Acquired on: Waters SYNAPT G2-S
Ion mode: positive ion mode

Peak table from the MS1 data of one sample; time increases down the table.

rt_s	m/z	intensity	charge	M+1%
740	378.265	6.8e2	-	-
740	319.224	3.9e2	-	-
740	209.148	3.9e2	-	-
740	248.859	3.5e2	-	-
742	641.466	6.2e2	-	-
742	550.450	5.5e2	-	-
742	556.454	4.7e2	-	-
742	854.619	4.4e2	-	-
742	236.165	4.2e2	-	-
742	455.319	2.9e2	-	-
744	215.885	5.4e2	-	-
744	633.170	5.3e2	-	-
744	237.181	4.6e2	-	-
744	593.362	4.1e2	-	-
744	163.143	3.3e2	-	-
744	313.274	3.2e2	-	-
744	167.980	2.1e2	-	-
747	174.143	5.7e2	-	-
747	249.180	4.3e2	-	-
749	284.236	5.7e2	-	-
749	152.111	4.5e2	-	-
749	373.188	4.5e2	-	-
751	269.245	6.0e2	-	-
751	551.448	4.4e2	-	-
753	281.246	6.0e2	-	-
753	705.522	4.3e2	-	-
753	549.424	3.8e2	-	-
755	733.554	6.1e2	-	-
755	507.338	5.1e2	-	-
755	199.143	4.2e2	-	-
755	335.200	3.7e2	-	-
755	247.239	3.4e2	-	-
755	535.263	3.3e2	-	-
755	281.099	2.9e2	-	-
755	137.036	2.8e2	-	-
755	312.325	2.7e2	-	-
755	230.139	2.5e2	-	-
757	347.199	6.7e2	-	-
757	435.256	6.2e2	-	-
757	391.228	6.0e2	-	-
757	175.142	4.5e2	-	-
757	293.210	3.1e2	-	-
757	509.466	2.9e2	-	-
757	230.243	2.6e2	-	-
761	720.550	4.6e2	-	-
761	192.121	4.5e2	-	-
761	167.087	3.1e2	-	-
762	369.353	6.8e2	-	-
762	577.216	6.7e2	-	-
762	219.170	5.8e2	-	-
762	427.285	4.7e2	-	-
762	397.273	4.1e2	-	-
762	693.522	3.3e2	-	-
762	149.053	2.9e2	-	-
762	279.227	2.7e2	-	-
766	664.526	6.6e2	-	-
766	78.992	6.2e2	-	-
766	341.197	5.1e2	-	-
766	193.139	4.9e2	-	-
766	91.497	4.4e2	-	-
766	166.127	4.3e2	-	-
766	760.602	4.3e2	-	-
766	205.116	3.2e2	-	-
766	295.202	2.8e2	-	-
768	218.149	5.8e2	-	-
768	283.075	5.1e2	-	-
768	245.222	4.9e2	-	-
768	365.203	4.4e2	-	-
768	591.235	4.1e2	-	-
768	460.201	4.0e2	-	-
768	216.832	3.6e2	-	-
768	279.230	3.4e2	-	-
768	350.255	3.2e2	-	-
770	284.234	6.5e2	-	-
770	245.877	6.3e2	-	-
770	692.509	5.7e2	-	-
770	69.986	5.7e2	-	-
770	706.529	5.3e2	-	-
770	610.200	4.8e2	-	-
770	256.260	4.2e2	-	-
770	547.337	3.8e2	-	-
770	179.059	3.0e2	-	-
774	947.767	6.6e2	-	-
774	315.229	4.6e2	-	-
774	607.408	4.0e2	-	-
774	706.498	3.4e2	-	-
774	635.404	3.4e2	-	-
774	175.126	3.2e2	-	-
776	606.984	6.7e2	-	-
776	142.979	4.9e2	-	-
776	183.107	4.4e2	-	-
776	209.148	3.1e2	-	-
778	138.973	4.8e2	-	-
778	143.974	4.8e2	-	-
778	113.053	3.7e2	-	-
778	453.287	2.7e2	-	-
778	661.518	2.4e2	-	-
780	117.952	5.8e2	-	-
780	575.259	4.4e2	-	-
780	125.964	4.3e2	-	-
782	701.429	5.4e2	-	-
782	105.026	5.0e2	-	-
782	931.780	4.1e2	-	-
782	615.465	3.8e2	-	-
782	788.639	3.0e2	-	-
784	413.294	5.6e2	-	-
784	717.584	5.3e2	-	-
784	511.404	4.9e2	-	-
784	263.234	3.3e2	-	-
784	335.217	3.0e2	-	-
787	133.079	6.1e2	-	-
787	762.607	4.4e2	-	-
787	453.365	4.4e2	-	-
787	840.316	4.2e2	-	-
787	685.456	3.3e2	-	-
787	429.094	3.2e2	-	-
787	142.091	2.9e2	-	-
789	365.209	6.4e2	-	-
789	123.060	3.7e2	-	-
789	749.562	3.6e2	-	-
789	459.279	3.5e2	-	-
789	180.108	3.4e2	-	-
791	526.410	6.6e2	-	-
791	720.542	6.1e2	-	-
791	526.441	5.5e2	-	-
791	138.059	4.0e2	-	-
791	273.165	3.9e2	-	-
791	123.069	3.9e2	-	-
791	677.512	3.1e2	-	-
793	295.199	6.0e2	-	-
793	340.357	5.7e2	-	-
793	692.515	5.1e2	-	-
793	733.553	5.0e2	-	-
793	181.115	3.8e2	-	-
793	171.095	2.5e2	-	-
795	665.533	5.8e2	-	-
795	521.331	4.9e2	-	-
795	270.277	4.1e2	-	-
795	622.488	3.7e2	-	-
798	167.088	6.3e2	-	-
798	164.096	6.0e2	-	-
798	377.329	5.7e2	-	-
798	519.341	5.4e2	-	-
798	796.638	5.1e2	-	-
798	220.151	5.0e2	-	-
798	136.067	4.8e2	-	-
798	154.091	4.5e2	-	-
798	327.199	4.1e2	-	-
798	146.991	4.0e2	-	-
798	101.950	3.0e2	-	-
798	191.086	2.8e2	-	-
800	421.356	6.5e2	-	-
800	520.346	5.6e2	-	-
800	225.107	4.9e2	-	-
800	507.377	4.0e2	-	-
800	642.532	3.8e2	-	-
800	745.559	2.8e2	-	-
802	427.286	4.8e2	-	-
802	150.060	4.0e2	-	-
802	703.526	3.6e2	-	-
802	214.104	3.2e2	-	-
804	731.601	6.0e2	-	-
804	571.438	5.9e2	-	-
804	790.621	4.8e2	-	-
804	577.385	4.0e2	-	-
806	135.072	5.4e2	-	-
806	736.580	4.7e2	-	-
806	627.237	3.7e2	-	-
806	201.108	3.4e2	-	-
806	351.254	3.3e2	-	-
806	383.333	2.9e2	-	-
808	396.214	5.4e2	-	-
808	619.397	4.7e2	-	-
808	572.430	4.5e2	-	-
808	885.709	3.8e2	-	-
808	748.578	3.5e2	-	-
808	350.257	2.9e2	-	-
812	537.498	6.5e2	-	-
812	126.060	5.7e2	-	-
812	664.482	5.2e2	-	-
812	744.606	4.7e2	-	-
814	747.585	6.4e2	-	-
814	206.100	6.0e2	-	-
814	746.554	5.8e2	-	-
814	535.352	4.0e2	-	-
814	353.211	3.7e2	-	-
814	685.457	3.6e2	-	-
816	397.332	6.4e2	-	-
816	535.263	5.4e2	-	-
816	728.612	4.8e2	-	-
816	354.286	4.5e2	-	-
816	429.093	3.3e2	-	-
816	638.630	2.4e2	-	-
818	419.320	6.4e2	-	-
818	158.090	5.2e2	-	-
818	154.128	4.8e2	-	-
818	607.409	4.8e2	-	-
818	523.484	4.6e2	-	-
818	762.593	4.5e2	-	-
818	322.181	4.0e2	-	-
818	285.240	3.6e2	-	-
818	371.230	3.5e2	-	-
818	147.086	3.0e2	-	-
818	435.203	2.9e2	-	-
820	146.974	6.4e2	-	-
820	193.139	6.2e2	-	-
820	233.147	5.9e2	-	-
820	135.085	5.8e2	-	-
820	176.100	5.6e2	-	-
820	208.150	5.4e2	-	-
820	251.043	4.8e2	-	-
820	154.091	4.7e2	-	-
820	552.519	4.6e2	-	-
820	717.593	4.2e2	-	-
820	156.126	3.7e2	-	-
820	733.590	3.5e2	-	-
822	214.248	6.3e2	-	-
822	467.380	6.0e2	-	-
822	538.174	5.8e2	-	-
822	85.069	5.3e2	-	-
822	507.370	5.2e2	-	-
822	712.630	4.7e2	-	-
822	176.112	4.5e2	-	-
822	275.161	4.5e2	-	-
825	256.129	6.4e2	-	-
825	215.098	6.0e2	-	-
825	83.053	5.8e2	-	-
825	723.075	5.5e2	-	-
825	113.100	5.4e2	-	-
825	205.115	5.0e2	-	-
825	459.280	4.9e2	-	-
825	661.485	4.9e2	-	-
825	228.267	4.4e2	-	-
825	656.560	4.0e2	-	-
825	72.073	3.8e2	-	-
825	430.393	3.6e2	-	-
825	96.048	3.5e2	-	-
825	139.116	3.5e2	-	-
825	600.460	2.8e2	-	-
827	164.087	6.5e2	-	-
827	211.139	5.5e2	-	-
827	283.078	4.9e2	-	-
827	133.080	4.8e2	-	-
827	241.115	4.6e2	-	-
827	295.200	4.5e2	-	-
827	335.127	4.2e2	-	-
827	609.364	3.0e2	-	-
829	166.091	6.5e2	-	-
829	656.536	5.9e2	-	-
829	326.215	5.5e2	-	-
829	221.147	4.8e2	-	-
829	662.489	4.6e2	-	-
829	455.344	4.4e2	-	-
829	249.181	4.4e2	-	-
829	281.049	4.0e2	-	-
829	402.362	4.0e2	-	-
829	467.234	3.8e2	-	-
829	665.535	2.8e2	-	-
831	159.060	6.6e2	-	-
831	152.095	6.3e2	-	-
831	125.064	5.4e2	-	-
831	368.428	4.3e2	-	-
831	199.175	3.9e2	-	-
831	752.103	3.7e2	-	-
831	841.321	3.6e2	-	-
831	166.106	3.3e2	-	-
831	168.107	3.0e2	-	-
833	179.087	6.7e2	-	-
833	81.037	6.1e2	-	-
833	425.332	5.2e2	-	-
833	142.091	4.6e2	-	-
833	200.088	4.5e2	-	-
833	699.619	4.4e2	-	-
833	119.054	4.2e2	-	-
833	191.087	4.1e2	-	-
833	260.182	3.6e2	-	-
835	350.256	6.2e2	-	-
835	313.273	6.1e2	-	-
835	98.064	6.0e2	-	-
835	123.060	6.0e2	-	-
835	678.461	5.5e2	-	-
835	152.076	5.4e2	-	-
835	114.084	5.2e2	-	-
835	176.095	5.1e2	-	-
835	401.347	4.7e2	-	-
835	93.037	4.1e2	-	-
835	579.550	3.8e2	-	-
835	137.087	3.5e2	-	-
839	120.048	6.7e2	-	-
839	166.127	5.3e2	-	-
839	136.067	5.0e2	-	-
839	692.511	4.7e2	-	-
839	731.602	4.5e2	-	-
839	132.049	4.4e2	-	-
839	283.262	4.2e2	-	-
839	242.111	4.1e2	-	-
839	152.087	3.6e2	-	-
839	105.026	3.5e2	-	-
839	535.261	3.0e2	-	-
841	123.069	5.9e2	-	-
841	129.048	5.7e2	-	-
841	245.148	5.0e2	-	-
841	160.081	4.6e2	-	-
841	906.761	4.0e2	-	-
841	209.099	3.3e2	-	-
843	164.076	5.7e2	-	-
843	258.144	5.5e2	-	-
843	146.065	5.2e2	-	-
843	703.520	4.0e2	-	-
843	275.161	3.7e2	-	-
843	147.073	3.4e2	-	-
843	726.647	3.1e2	-	-
845	174.072	5.6e2	-	-
845	675.535	5.2e2	-	-
845	509.463	5.0e2	-	-
845	196.150	4.8e2	-	-
845	684.601	4.7e2	-	-
845	180.107	4.7e2	-	-
845	326.378	4.0e2	-	-
845	177.094	3.4e2	-	-
845	638.626	3.1e2	-	-
845	111.048	3.0e2	-	-
847	68.042	5.1e2	-	-
847	159.061	4.1e2	-	-
847	705.488	3.6e2	-	-
847	191.108	2.9e2	-	-
847	397.274	2.9e2	-	-
850	722.579	6.0e2	-	-
850	121.069	5.7e2	-	-
850	108.048	4.9e2	-	-
850	624.604	4.4e2	-	-
850	397.167	3.6e2	-	-
850	84.073	3.4e2	-	-
850	777.261	3.2e2	-	-
852	125.084	5.9e2	-	-
852	672.546	5.4e2	-	-
852	733.595	4.6e2	-	-
852	817.573	3.6e2	-	-
854	689.553	6.3e2	-	-
854	625.483	5.9e2	-	-
854	506.199	5.8e2	-	-
854	649.497	5.5e2	-	-
854	620.525	5.4e2	-	-
854	537.502	5.1e2	-	-
854	692.521	5.0e2	-	-
854	607.377	5.0e2	-	-
854	703.509	4.4e2	-	-
854	205.101	4.4e2	-	-
854	603.541	4.2e2	-	-
854	789.621	4.0e2	-	-
854	670.579	3.9e2	-	-
854	684.222	3.7e2	-	-
854	999.334	3.0e2	-	-
856	459.280	5.5e2	-	-
856	702.521	4.5e2	-	-
856	613.074	3.8e2	-	-
856	451.175	3.8e2	-	-
856	150.971	3.4e2	-	-
856	282.275	2.4e2	-	-
858	745.563	6.6e2	-	-
858	717.527	6.2e2	1	64
858	523.482	5.9e2	-	-
858	565.327	5.9e2	-	-
858	693.512	5.7e2	-	-
858	707.536	5.3e2	-	-
858	723.073	4.7e2	-	-
858	790.630	4.4e2	-	-
858	219.133	3.7e2	-	-
858	579.346	3.6e2	-	-
858	113.052	3.4e2	-	-
858	316.249	3.3e2	-	-
858	677.538	3.1e2	-	-
860	413.324	6.2e2	-	-
860	684.594	4.9e2	-	-
860	455.320	4.9e2	-	-
860	658.496	4.9e2	-	-
860	787.608	4.7e2	-	-
860	351.100	4.5e2	-	-
860	476.174	4.2e2	-	-
860	295.202	4.0e2	-	-
860	268.848	3.4e2	-	-
860	701.430	3.4e2	-	-
860	947.421	3.4e2	-	-
863	636.502	6.5e2	-	-
863	731.547	6.2e2	-	-
863	577.219	5.7e2	-	-
863	187.092	5.7e2	-	-
863	232.808	5.5e2	-	-
863	469.360	5.1e2	-	-
863	347.315	5.1e2	-	-
863	273.165	4.6e2	-	-
863	1021.258	4.3e2	-	-
863	580.457	4.2e2	-	-
863	435.206	4.1e2	-	-
863	610.201	4.1e2	-	-
863	495.252	4.0e2	-	-
863	327.201	3.5e2	-	-
863	1019.260	3.3e2	-	-
863	664.528	3.0e2	-	-
865	712.632	6.2e2	-	-
